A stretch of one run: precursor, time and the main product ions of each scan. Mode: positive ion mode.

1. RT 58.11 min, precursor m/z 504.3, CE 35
top: 434.3
high: 203.3 430.2 430.9 441.3 455.9 462.8 496.1
mid: 171.0 197.1 221.3 241.4 295.4 310.4 316.1 331.3 334.2 362.0 381.4 436.2 442.2 455.1 459.1 468.1 485.7 486.4 487.4 494.7

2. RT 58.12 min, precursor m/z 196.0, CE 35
top: 154.8
high: 178.0
mid: 138.0 138.9 151.9 154.2 175.3
low: 70.0 79.9 82.9 84.1 85.8 88.9 94.9 107.7 110.8 130.9 133.1 134.0 140.9 149.9 167.3 173.0 184.2 195.7

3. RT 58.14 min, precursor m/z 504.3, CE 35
top: 434.4 486.1
high: 200.8 203.0 229.9 241.2 310.6 379.2 387.4 411.4 432.4 440.9 447.1 495.0
mid: 195.0 221.0 222.3 295.4 309.1 322.1 435.6 437.0 444.2 451.2 469.7 476.4 486.8 504.2

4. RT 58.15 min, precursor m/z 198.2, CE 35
top: 82.8 97.0
high: 68.9 80.8 92.9 95.0 100.0 107.0 111.0 114.0 120.9 180.0
mid: 66.8 70.9 71.9 78.9 85.9 95.9 109.0 125.0 128.0 134.9 142.0 156.1 163.0
low: 85.0 139.0 156.9

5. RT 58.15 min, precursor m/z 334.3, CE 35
top: 316.2
mid: 298.2
low: 316.9

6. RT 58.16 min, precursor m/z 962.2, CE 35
top: 925.9
high: 571.3 595.5 731.1 777.5 803.3 863.6 874.1 876.2 925.1
mid: 674.6 872.5 911.0 924.4

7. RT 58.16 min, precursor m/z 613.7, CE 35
top: 567.9 595.4
high: 285.1 341.1 479.3 579.1 583.0
mid: 242.2 253.1 268.1 295.2 324.8 355.1 415.0 416.4 473.1 512.7 548.8 552.0 566.9 572.2 577.1 578.2 584.1 596.3
low: 317.4 353.3 491.3

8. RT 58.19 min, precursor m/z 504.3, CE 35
top: 203.1 434.4 486.1 487.3
mid: 161.0 165.1 172.8 205.0 214.7 221.1 225.0 239.3 247.2 309.2 310.2 312.3 321.3 347.4 353.1 377.3 416.6 417.2 433.2 436.7 441.3 448.4 472.1 476.3

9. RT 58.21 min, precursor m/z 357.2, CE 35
top: 339.2
mid: 321.2
low: 283.2 315.8

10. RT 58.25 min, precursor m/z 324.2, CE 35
top: 268.1

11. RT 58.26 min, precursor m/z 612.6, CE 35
top: 565.9 594.1
high: 385.2 431.5 432.2 554.8 595.2
mid: 203.1 221.8 235.1 322.2 329.1 354.4 374.0 419.2 445.6 453.3 464.5 553.5 578.4 591.9
low: 472.6 525.4 576.2 581.4

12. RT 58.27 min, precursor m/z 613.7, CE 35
top: 367.1
high: 325.3 355.2 484.1 567.7 577.0 595.1 596.2
mid: 213.1 251.5 253.3 307.5 333.2 359.3 432.0 438.4 450.9 455.2 469.6 525.3 527.4 553.4 558.9 564.7 593.2
low: 270.1 465.3 509.2

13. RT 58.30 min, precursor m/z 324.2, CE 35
top: 268.1

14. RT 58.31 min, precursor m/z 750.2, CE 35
top: 731.8
high: 713.9 722.2 741.5
mid: 321.3 578.7 607.1 704.6 728.5 731.0 736.2
low: 481.7 604.2 716.6

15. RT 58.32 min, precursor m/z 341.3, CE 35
top: 323.3
low: 109.0 245.2 305.2

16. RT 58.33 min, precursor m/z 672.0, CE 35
top: 639.1
high: 307.1 329.3 509.4 612.0 653.4 654.1
mid: 295.3 299.1 312.3 327.3 479.2 493.5 608.0 616.9 625.6 627.6 640.6 643.6
low: 276.0 367.2 514.9 613.4

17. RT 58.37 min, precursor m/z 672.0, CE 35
top: 653.6
high: 491.0 627.1 639.2
mid: 355.3 424.3 440.3 471.2 597.7 638.1 640.3 655.1 656.4
low: 199.0 220.9 254.2 275.5 319.2 337.1 419.2 439.3 473.4 609.8 613.4

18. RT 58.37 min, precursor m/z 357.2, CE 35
top: 339.3
low: 315.7 321.2

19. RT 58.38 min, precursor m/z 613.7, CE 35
top: 595.0
high: 367.4 459.4 460.4 493.3 546.0 550.2 562.7
mid: 182.1 351.7 353.2 371.0 388.2 392.4 419.0 434.3 446.3 455.7 473.3 520.9 558.0 570.0 576.5 583.0 595.7
low: 374.2 436.5 453.1

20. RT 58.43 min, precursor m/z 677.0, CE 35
top: 658.2
high: 659.0
mid: 263.0 395.1 459.2 485.4 505.6 523.9 542.2 583.3 616.6 635.8 645.0 649.4 657.0 659.6 669.4 676.9
low: 246.1 281.1 363.1 477.2 512.3 611.1 626.3 627.1 631.2 640.5

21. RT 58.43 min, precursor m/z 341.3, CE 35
top: 323.2
low: 283.0 305.3

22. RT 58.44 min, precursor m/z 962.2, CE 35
top: 568.1 917.7
high: 578.2 944.7

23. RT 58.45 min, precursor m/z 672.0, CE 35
top: 581.4 644.4 653.5
high: 305.0 337.2 338.1 397.1 548.8 596.5 628.5 639.1
mid: 373.5 376.0 398.4 410.9 421.2 449.2 487.0 501.2 506.9 543.2 564.2 572.3 636.5
low: 491.2

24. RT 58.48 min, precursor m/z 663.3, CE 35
top: 631.3
mid: 506.0 613.1 627.0 645.1
low: 298.9 448.1 474.3 492.2 595.0

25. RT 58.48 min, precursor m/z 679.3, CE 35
top: 661.2
high: 629.1 643.1
mid: 432.3 510.4 512.2 516.6 530.4 556.4 637.7 647.3
low: 303.1 309.3 321.0 340.9 372.7 451.4 506.5 508.3 522.1 563.5 585.5 618.5 625.5

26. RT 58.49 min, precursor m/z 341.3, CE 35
top: 325.2
low: 307.2

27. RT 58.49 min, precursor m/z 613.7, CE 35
top: 595.0
high: 329.0 554.4 581.2 596.1 598.7
mid: 197.1 299.1 351.2 383.3 398.4 429.4 451.6 455.1 485.0 518.2 527.0 536.9 541.4 555.1 567.3 577.1
low: 315.0 439.2 553.2 568.1 585.1

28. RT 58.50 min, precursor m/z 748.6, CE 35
top: 502.3 658.7 694.2 702.1 729.9 733.1
high: 353.3 385.1 423.1 496.2 554.4 663.6 666.6 705.4 713.2 720.7 721.4 748.5
mid: 473.9 567.6 651.1

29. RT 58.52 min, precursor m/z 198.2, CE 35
top: 82.9 96.9
high: 68.9 80.8 93.0 94.9 99.9 106.9 110.9 114.0 120.9
mid: 66.8 71.0 71.9 78.8 85.9 96.0 109.0 124.1 124.9 128.0 156.0 163.0 180.1 181.1
low: 84.9 135.0 198.2

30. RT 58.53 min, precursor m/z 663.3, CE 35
top: 631.2
mid: 448.3 474.1 506.1 613.3 645.2
low: 492.0 603.4 627.2

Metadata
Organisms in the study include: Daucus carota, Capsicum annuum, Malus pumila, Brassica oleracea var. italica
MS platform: LTQ-FT (Thermo Fisher Scientific)
Sample: organism: Cucurbita maxima; isolate: KDRI2022_SE62_KP014; tissue: fruit
Data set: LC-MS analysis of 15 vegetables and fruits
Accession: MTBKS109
